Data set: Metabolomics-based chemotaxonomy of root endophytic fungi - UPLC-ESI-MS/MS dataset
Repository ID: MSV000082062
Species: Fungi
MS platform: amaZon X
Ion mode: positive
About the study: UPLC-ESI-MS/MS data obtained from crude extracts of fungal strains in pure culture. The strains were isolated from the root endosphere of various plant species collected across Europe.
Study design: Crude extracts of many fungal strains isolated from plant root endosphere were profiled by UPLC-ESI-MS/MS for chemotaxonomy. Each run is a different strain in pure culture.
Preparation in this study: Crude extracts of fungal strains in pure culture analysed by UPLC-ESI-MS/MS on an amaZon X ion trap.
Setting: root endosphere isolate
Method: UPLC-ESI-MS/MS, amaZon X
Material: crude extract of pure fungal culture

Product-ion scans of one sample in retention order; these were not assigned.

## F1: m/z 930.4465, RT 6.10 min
642.085	999
718.136	966
465.893	720
736.174	652
447.936	481
631.086	474
737.185	433
660.101	378
643.070	369
678.126	352
735.114	325
614.113	258
679.128	245
719.103	245
736.453	238
735.789	212
670.235	196
736.750	184

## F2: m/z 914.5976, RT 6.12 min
702.192	999
720.204	664
703.139	558
459.933	394
721.163	269
654.183	172
672.108	156
461.006	131
719.178	100
431.877	78
684.148	73
655.173	61
722.216	60
672.898	46
718.226	42
704.129	41
507.953	39
662.178	38

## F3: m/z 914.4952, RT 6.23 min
702.163	999
720.077	852
721.199	432
459.928	397
626.108	380
481.087	315
410.944	314
643.985	305
524.941	277
703.095	240
896.014	232
718.650	217
895.235	212
456.011	172
719.219	172
526.052	160
896.334	146
461.024	142

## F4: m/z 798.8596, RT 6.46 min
410.936	999
605.059	282
604.043	261
779.180	186
603.166	174
408.801	149
679.539	144
529.930	134
415.868	118
259.854	116
583.169	110
499.440	94
782.165	90
493.728	90
699.429	89
533.138	87
367.088	87
605.894	87

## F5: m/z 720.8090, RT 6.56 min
482.916	999
523.043	453
527.939	412
438.977	203
483.944	200
524.027	182
427.885	120
509.060	120
460.819	104
458.089	99
440.865	98
458.837	81
511.477	69
559.858	67
562.516	66
561.894	63
466.057	59
506.287	55

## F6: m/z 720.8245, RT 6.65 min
527.957	999
524.996	799
523.066	691
703.086	461
524.653	325
525.680	296
605.490	295
704.199	277
482.891	271
673.803	249
526.806	238
685.196	235
354.053	223
347.928	212
527.113	210
548.867	209
638.100	206
604.959	197

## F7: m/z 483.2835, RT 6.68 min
464.999	999
434.957	525
466.013	205
435.948	196
467.050	38
446.891	31

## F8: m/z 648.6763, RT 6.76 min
602.161	999
453.974	870
630.194	664
454.963	550
603.244	286
631.016	242
620.138	148
493.530	111
455.983	110
632.117	110
454.672	95
631.235	90
614.138	82
604.273	78
629.188	76
450.022	71
455.751	68
588.232	65

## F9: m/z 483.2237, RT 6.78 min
464.978	999
434.934	653
307.959	182
357.897	167
465.932	152
333.991	124
435.929	117
306.272	113
273.923	112
232.772	108
288.931	94
438.741	93
379.897	81
435.075	79
338.803	65
467.029	60
283.897	55
471.771	55

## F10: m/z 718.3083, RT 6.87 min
673.940	999
674.905	442
689.939	408
690.967	153
647.982	141
675.912	88
645.880	66
691.947	64
648.928	53
646.899	34
672.976	32
523.003	21

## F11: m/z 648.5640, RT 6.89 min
602.161	999
453.947	981
630.168	568
603.167	460
631.177	248
454.953	215
620.096	150
452.863	103
630.903	85
420.920	78
566.638	60
621.105	55
453.248	54
455.357	45
632.320	40
603.978	40
466.826	38
617.147	37

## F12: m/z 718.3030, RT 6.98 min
673.858	999
689.879	837
674.911	673
681.022	460
675.949	310
522.033	298
699.162	298
676.174	286
525.205	270
523.040	252
562.240	246
383.084	246
526.012	217
578.553	201
368.898	196
690.808	178
545.741	177
507.889	175
